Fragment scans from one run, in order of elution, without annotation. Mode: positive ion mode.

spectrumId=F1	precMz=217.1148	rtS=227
[98.974] 25
[111.129] 10
[155.066] 10
[157.023] 10
[158.011] 100
[158.015] 75
[175.980] 10
[199.168] 10
[217.116] 30

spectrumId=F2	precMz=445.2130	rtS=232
[59.062] 76
[429.078] 49
[445.212] 100

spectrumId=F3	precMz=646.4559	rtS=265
[263.242] 14
[512.005] 14
[541.360] 29
[541.685] 14
[634.775] 14
[635.120] 14
[640.787] 14
[646.454] 100

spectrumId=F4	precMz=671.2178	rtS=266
[58.899] 3
[59.061] 9
[59.066] 9
[566.901] 3
[567.126] 3
[589.228] 3
[608.804] 3
[611.135] 3
[618.502] 3
[671.208] 100
[671.215] 56
[671.223] 50

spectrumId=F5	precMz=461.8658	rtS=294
[341.006] 14
[429.081] 43
[429.098] 64
[445.105] 50
[445.111] 93
[445.117] 100
[445.123] 78
[445.135] 71
[453.343] 22
[461.860] 57
[461.869] 50

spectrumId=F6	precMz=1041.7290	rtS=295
[753.766] 6
[769.605] 20
[769.613] 20
[769.645] 20
[1041.718] 86
[1041.736] 100

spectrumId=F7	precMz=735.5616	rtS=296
[128.957] 5
[632.013] 5
[642.349] 5
[652.775] 5
[673.308] 5
[673.770] 5
[673.865] 9
[735.557] 86
[735.569] 100

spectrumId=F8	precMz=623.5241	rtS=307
[263.242] 16
[281.242] 21
[281.246] 26
[561.481] 21
[623.520] 100

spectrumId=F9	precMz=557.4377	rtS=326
[59.070] 8
[548.895] 23
[557.435] 77
[557.442] 100

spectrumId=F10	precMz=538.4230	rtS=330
[283.050] 11
[494.874] 11
[505.103] 18
[521.127] 23
[521.137] 40
[538.418] 100
[538.424] 100

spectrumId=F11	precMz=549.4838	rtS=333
[540.913] 23
[541.403] 23
[549.477] 100
[549.487] 69

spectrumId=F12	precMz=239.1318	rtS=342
[84.086] 15
[89.061] 31
[89.064] 38
[133.083] 31
[133.086] 38
[177.112] 15
[180.980] 15
[183.113] 15
[197.096] 15
[197.131] 15
[221.138] 7
[239.130] 84
[239.135] 100

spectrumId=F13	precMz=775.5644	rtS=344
[757.514] 7
[757.545] 21
[757.553] 16
[757.561] 16
[757.569] 16
[775.555] 45
[775.567] 100
[775.575] 43

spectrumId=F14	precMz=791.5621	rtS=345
[757.553] 11
[773.506] 16
[773.530] 27
[773.538] 32
[791.560] 100

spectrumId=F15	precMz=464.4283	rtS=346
[74.097] 25
[447.114] 25
[447.120] 30
[447.389] 40
[447.398] 55
[447.410] 80
[447.419] 70
[464.427] 100

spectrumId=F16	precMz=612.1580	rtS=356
[297.083] 46
[355.074] 31
[595.136] 23
[612.156] 93
[612.166] 100

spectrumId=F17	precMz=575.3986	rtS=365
[59.064] 11
[59.073] 11
[251.188] 5
[280.174] 5
[296.192] 5
[296.239] 5
[297.068] 5
[360.950] 5
[384.878] 5
[411.173] 5
[413.282] 5
[428.294] 5
[448.956] 5
[457.151] 5
[471.088] 5
[513.829] 5
[575.391] 72
[575.401] 100

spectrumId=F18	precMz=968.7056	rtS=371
[307.265] 15
[968.704] 90
[968.713] 100

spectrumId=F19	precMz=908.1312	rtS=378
[905.268] 7
[908.119] 65
[908.131] 54
[908.140] 100

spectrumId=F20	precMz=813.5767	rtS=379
[307.268] 12
[813.576] 100

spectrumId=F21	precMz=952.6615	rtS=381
[804.044] 5
[929.695] 7
[952.659] 87
[952.672] 100

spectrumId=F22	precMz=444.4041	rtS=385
[59.071] 7
[185.109] 11
[185.114] 26
[185.120] 22
[203.123] 7
[297.241] 11
[297.246] 15
[427.361] 33
[427.373] 82
[427.382] 100
[427.393] 45
[444.401] 26
[444.410] 52

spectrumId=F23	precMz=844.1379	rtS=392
[843.907] 21
[843.932] 21
[844.055] 21
[844.072] 26
[844.092] 21
[844.117] 47
[844.129] 69
[844.137] 79
[844.154] 100
[844.260] 21
[844.515] 26
[844.540] 37
[844.548] 42
[844.556] 47
[844.564] 37
[844.577] 42
[844.589] 37
[844.601] 26
[844.626] 37

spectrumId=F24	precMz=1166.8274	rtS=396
[1163.709] 6
[1166.829] 100

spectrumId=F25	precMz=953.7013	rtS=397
[891.785] 10
[953.709] 100

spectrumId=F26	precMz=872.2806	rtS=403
[871.936] 10
[872.070] 10
[872.124] 17
[872.249] 31
[872.262] 82
[872.270] 83
[872.278] 100
[872.299] 52
[872.562] 17
[872.579] 17
[872.600] 41
[872.620] 44
[872.641] 24
[872.650] 30

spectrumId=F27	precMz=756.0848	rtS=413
[589.438] 12
[738.563] 12
[747.545] 16
[747.564] 24
[747.576] 16
[756.079] 87
[756.087] 68
[756.095] 100

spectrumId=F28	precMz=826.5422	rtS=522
[825.568] 6
[826.035] 9
[826.449] 9
[826.514] 19
[826.526] 66
[826.534] 53
[826.543] 100
[826.563] 44
[826.583] 16
[826.608] 12
[826.624] 12
[826.632] 9
[826.746] 3
[826.823] 3
[826.929] 6
[827.038] 16

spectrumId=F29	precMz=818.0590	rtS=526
[806.545] 32
[806.565] 53
[806.597] 32
[807.569] 64
[807.577] 44
[818.054] 100
[818.062] 71

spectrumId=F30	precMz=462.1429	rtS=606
[341.012] 22
[341.020] 26
[429.078] 30
[429.084] 43
[445.099] 22
[445.108] 65
[445.117] 100
[445.126] 83
[445.144] 22
[462.140] 96
[462.146] 74

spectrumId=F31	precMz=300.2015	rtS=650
[59.068] 5
[133.088] 19
[239.141] 9
[283.169] 86
[283.179] 100
[300.201] 67

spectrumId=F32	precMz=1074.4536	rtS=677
[1074.257] 27
[1074.271] 46
[1074.285] 58
[1074.313] 42
[1074.419] 42
[1074.433] 58
[1074.447] 62
[1074.456] 80
[1074.748] 38
[1074.780] 73
[1074.790] 100
[1074.803] 42
[1074.813] 42
[1074.827] 27

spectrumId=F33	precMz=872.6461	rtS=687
[814.642] 37
[872.641] 100
[872.653] 91

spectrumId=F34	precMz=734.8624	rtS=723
[542.031] 27
[542.366] 20
[728.847] 20
[734.860] 100
[734.867] 67

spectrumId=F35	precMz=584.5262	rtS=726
[285.246] 22
[311.258] 14
[313.272] 14
[549.476] 49
[549.483] 49
[549.489] 62
[549.496] 40
[567.482] 14
[567.533] 14
[584.518] 100
[584.525] 94

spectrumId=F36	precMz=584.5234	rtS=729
[285.248] 17
[311.260] 22
[313.275] 17
[549.477] 65
[549.487] 100
[549.493] 78
[549.500] 65
[549.506] 44
[567.486] 13
[567.500] 22
[584.515] 89
[584.522] 71
[584.529] 85

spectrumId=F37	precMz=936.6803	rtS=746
[936.330] 8
[936.577] 29
[936.598] 13
[936.637] 25
[936.650] 39
[936.672] 94
[936.694] 100
[936.719] 39
[936.750] 21
[936.988] 25
[937.001] 42
[937.014] 51
[937.022] 68
[937.044] 34
[937.065] 17

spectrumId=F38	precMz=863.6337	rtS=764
[307.250] 10
[863.638] 100
[863.646] 100

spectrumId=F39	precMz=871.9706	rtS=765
[309.279] 10
[871.966] 100
[871.982] 84

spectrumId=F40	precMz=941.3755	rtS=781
[941.157] 15
[941.335] 30
[941.357] 58
[941.365] 76
[941.374] 61
[941.404] 15
[941.552] 15
[941.643] 15
[941.673] 72
[941.691] 65
[941.699] 100
[941.717] 49
[941.725] 38
[941.734] 26

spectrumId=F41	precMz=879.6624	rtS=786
[874.001] 7
[879.649] 65
[879.658] 100
[879.670] 67

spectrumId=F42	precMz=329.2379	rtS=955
[98.982] 46
[98.988] 37
[174.988] 54
[174.993] 37
[176.986] 28
[250.991] 18
[251.000] 46
[252.994] 54
[253.005] 28
[329.233] 54
[329.241] 100

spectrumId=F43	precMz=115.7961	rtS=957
[72.083] 5
[74.099] 100

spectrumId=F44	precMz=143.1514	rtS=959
[59.061] 7
[84.077] 13
[101.105] 13
[101.108] 20
[143.150] 60
[143.153] 100

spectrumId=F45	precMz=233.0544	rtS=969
[132.006] 11
[155.998] 11
[156.012] 17
[173.030] 50
[173.034] 67
[173.038] 39
[215.107] 11
[233.051] 100

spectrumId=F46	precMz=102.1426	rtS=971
[58.069] 23
[60.048] 100
[60.083] 73
[72.081] 9
[74.098] 41
[74.100] 42

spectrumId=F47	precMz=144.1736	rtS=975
[60.043] 14
[60.050] 9
[74.098] 9
[85.073] 9
[102.091] 24
[125.953] 9
[144.171] 100

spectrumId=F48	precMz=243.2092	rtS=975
[124.966] 11
[141.992] 18
[165.995] 15
[183.017] 37
[183.023] 100
[183.028] 26
[184.987] 11
[184.995] 15
[187.148] 15
[243.211] 18

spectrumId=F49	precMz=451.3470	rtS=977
[59.062] 34
[59.066] 20
[451.348] 100

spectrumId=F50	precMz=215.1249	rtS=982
[59.061] 31
[59.066] 38
[127.108] 15
[131.079] 15
[156.947] 31
[156.952] 23
[173.088] 15
[173.127] 15
[173.140] 23
[198.128] 15
[215.126] 100

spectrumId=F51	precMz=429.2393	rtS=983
[59.059] 8
[429.236] 52
[429.242] 100

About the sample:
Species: Homo sapiens
Preparation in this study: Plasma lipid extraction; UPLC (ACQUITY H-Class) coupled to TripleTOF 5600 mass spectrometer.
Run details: material: plasma; clinical group: cervical cancer
Study: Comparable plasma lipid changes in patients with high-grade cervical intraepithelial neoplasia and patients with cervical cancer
